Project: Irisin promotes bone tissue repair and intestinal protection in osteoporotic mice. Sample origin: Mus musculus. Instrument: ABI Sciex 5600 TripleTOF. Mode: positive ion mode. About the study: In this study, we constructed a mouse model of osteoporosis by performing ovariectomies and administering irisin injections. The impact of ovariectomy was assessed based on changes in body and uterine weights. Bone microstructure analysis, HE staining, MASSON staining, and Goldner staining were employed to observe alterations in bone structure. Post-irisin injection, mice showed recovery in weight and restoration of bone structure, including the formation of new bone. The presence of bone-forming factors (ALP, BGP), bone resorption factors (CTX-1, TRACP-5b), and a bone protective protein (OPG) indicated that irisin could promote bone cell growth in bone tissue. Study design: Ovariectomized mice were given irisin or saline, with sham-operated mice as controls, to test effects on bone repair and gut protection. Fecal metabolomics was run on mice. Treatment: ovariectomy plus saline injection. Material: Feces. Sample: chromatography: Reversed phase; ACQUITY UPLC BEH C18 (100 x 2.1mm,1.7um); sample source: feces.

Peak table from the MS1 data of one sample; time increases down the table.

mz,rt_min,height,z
139.0741,10.98,8.7e5,-
128.1386,11.00,1.5e6,-
99.0811,11.02,6.4e6,-
115.0505,11.02,2.0e6,-
88.0763,11.04,3.7e6,-
87.0923,11.05,5.4e6,-
100.0640,11.06,1.7e6,-
81.0454,11.06,1.4e6,-
100.1159,11.08,3.8e6,-
581.3664,11.08,1.0e6,-
142.1651,11.08,1.0e6,-
100.1093,11.09,3.8e6,-
425.2152,11.09,2.8e6,1
403.2333,11.09,2.5e6,-
85.0849,11.10,3.4e6,-
493.3141,11.10,1.7e6,-
620.4374,11.12,2.4e6,-
488.3589,11.12,2.3e6,-
532.3849,11.16,3.3e6,1
576.4110,11.16,2.7e6,1
664.4628,11.16,1.7e6,-
621.4405,11.16,9.2e5,-
100.1096,11.17,4.6e6,-
449.2874,11.17,1.6e6,-
444.3325,11.17,1.4e6,-
537.3403,11.17,1.3e6,1
708.4872,11.17,1.0e6,-
405.2616,11.17,1.0e6,-
128.1387,11.19,1.4e6,-
99.0811,11.21,8.8e6,-
123.0794,11.21,6.5e6,1
85.0403,11.21,5.0e6,-
101.0713,11.21,3.6e6,-
76.0400,11.21,2.7e6,-
112.0509,11.21,2.2e6,-
115.0505,11.21,2.0e6,-
81.0454,11.21,1.9e6,-
110.0716,11.21,1.7e6,-
139.0743,11.21,1.4e6,-
122.0716,11.21,9.4e5,-
83.0610,11.22,8.8e6,-
113.0713,11.22,7.3e6,1
140.0820,11.22,4.8e6,-
99.0559,11.22,3.1e6,-
100.0640,11.22,2.3e6,-
163.0392,11.22,1.7e6,1
113.0349,11.22,1.4e6,-
112.0873,11.22,1.3e6,-
97.0767,11.22,1.2e6,-
126.1029,11.22,9.1e5,-
413.3783,11.24,2.0e6,-
101.0349,11.26,6.2e6,-
111.0921,11.31,7.2e6,-
87.0923,11.31,5.3e6,-
75.1005,11.31,2.6e6,-
99.0811,11.33,7.3e6,-
113.0713,11.33,6.9e6,-
139.0742,11.36,1.6e6,-
83.0610,11.37,9.3e6,-
123.0792,11.37,5.1e6,-
85.0402,11.37,4.9e6,-
140.0819,11.37,4.8e6,1
99.0559,11.37,3.2e6,-
115.0505,11.37,2.1e6,-
112.0509,11.37,1.9e6,-
125.0843,11.37,1.3e6,-
587.5491,11.38,1.2e6,-
83.0610,11.39,6.1e6,-
338.3422,11.39,5.7e6,1
128.1386,11.40,1.6e6,-
128.1475,11.41,1.4e6,-
80.0501,11.41,1.2e6,-
98.0936,11.45,8.7e5,-
99.1003,11.46,9.1e6,-
87.0923,11.46,5.6e6,-
75.1005,11.46,2.6e6,-
144.1385,11.46,8.7e5,-
145.1337,11.48,9.6e5,-
87.0559,11.50,1.8e6,-
87.0923,11.51,5.6e6,-
94.0656,11.51,1.4e6,-
98.0937,11.51,8.9e5,-
88.0763,11.54,3.7e6,-
100.1160,11.55,3.8e6,-
113.0713,11.55,3.0e6,-
140.0820,11.55,2.7e6,-
81.0454,11.55,1.3e6,-
142.1540,11.56,1.3e6,-
142.1536,11.56,1.1e6,-
139.1231,11.59,9.3e6,-
87.0923,11.59,5.6e6,-
100.0640,11.59,2.5e6,-
128.1389,11.59,1.7e6,-
140.0820,11.61,7.7e6,-
83.0610,11.61,7.4e6,-
123.0793,11.61,6.2e6,-
113.0712,11.61,5.7e6,-
85.0402,11.61,5.4e6,-
139.0741,11.61,3.5e6,-
81.0454,11.61,1.5e6,-
